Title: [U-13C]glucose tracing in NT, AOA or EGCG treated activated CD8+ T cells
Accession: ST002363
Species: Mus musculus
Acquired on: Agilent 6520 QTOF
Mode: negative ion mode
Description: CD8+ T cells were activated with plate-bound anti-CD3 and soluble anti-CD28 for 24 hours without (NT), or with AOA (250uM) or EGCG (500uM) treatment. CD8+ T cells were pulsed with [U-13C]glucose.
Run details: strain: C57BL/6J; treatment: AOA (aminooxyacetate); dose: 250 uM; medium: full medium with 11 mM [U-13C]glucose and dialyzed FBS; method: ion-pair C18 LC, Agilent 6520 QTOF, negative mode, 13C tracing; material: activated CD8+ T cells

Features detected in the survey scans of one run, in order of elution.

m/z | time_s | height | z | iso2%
395.003 | 141 | 1.4e3 | - | -
263.000 | 141 | 1.3e3 | - | -
285.004 | 141 | 1.3e3 | - | -
307.002 | 141 | 1.7e3 | - | -
300.999 | 141 | 1.6e3 | - | -
423.005 | 141 | 1.4e3 | - | -
334.999 | 141 | 1.1e3 | - | -
228.994 | 142 | 1.5e3 | - | -
287.009 | 142 | 1.2e3 | - | -
209.002 | 142 | 1.9e3 | - | -
401.008 | 142 | 1.5e3 | - | -
274.997 | 142 | 1.4e3 | - | -
283.007 | 142 | 1.4e3 | - | -
469.013 | 142 | 1.4e3 | - | -
377.005 | 142 | 1.2e3 | - | -
405.008 | 142 | 1.5e3 | - | -
333.010 | 142 | 1.5e3 | - | -
415.012 | 142 | 1.4e3 | - | -
225.000 | 142 | 1.4e3 | - | -
283.001 | 142 | 1.2e3 | - | -
244.995 | 143 | 2.4e3 | - | -
487.011 | 143 | 1.4e3 | - | -
197.807 | 143 | 1.3e3 | - | -
433.015 | 143 | 1.2e3 | - | -
195.810 | 143 | 1.2e3 | - | -
333.004 | 143 | 1.4e3 | - | -
413.006 | 143 | 1.4e3 | - | -
399.009 | 143 | 1.3e3 | - | -
455.008 | 143 | 1.5e3 | - | -
223.011 | 143 | 1.5e3 | - | -
328.998 | 143 | 1.4e3 | - | -
351.000 | 143 | 1.8e3 | - | -
173.007 | 143 | 1.4e3 | - | -
381.001 | 143 | 1.4e3 | - | -
433.010 | 143 | 1.4e3 | - | -
439.008 | 143 | 1.3e3 | - | -
315.004 | 143 | 1.3e3 | - | -
313.004 | 143 | 1.2e3 | - | -
301.005 | 144 | 1.5e3 | - | -
294.994 | 144 | 1.5e3 | - | -
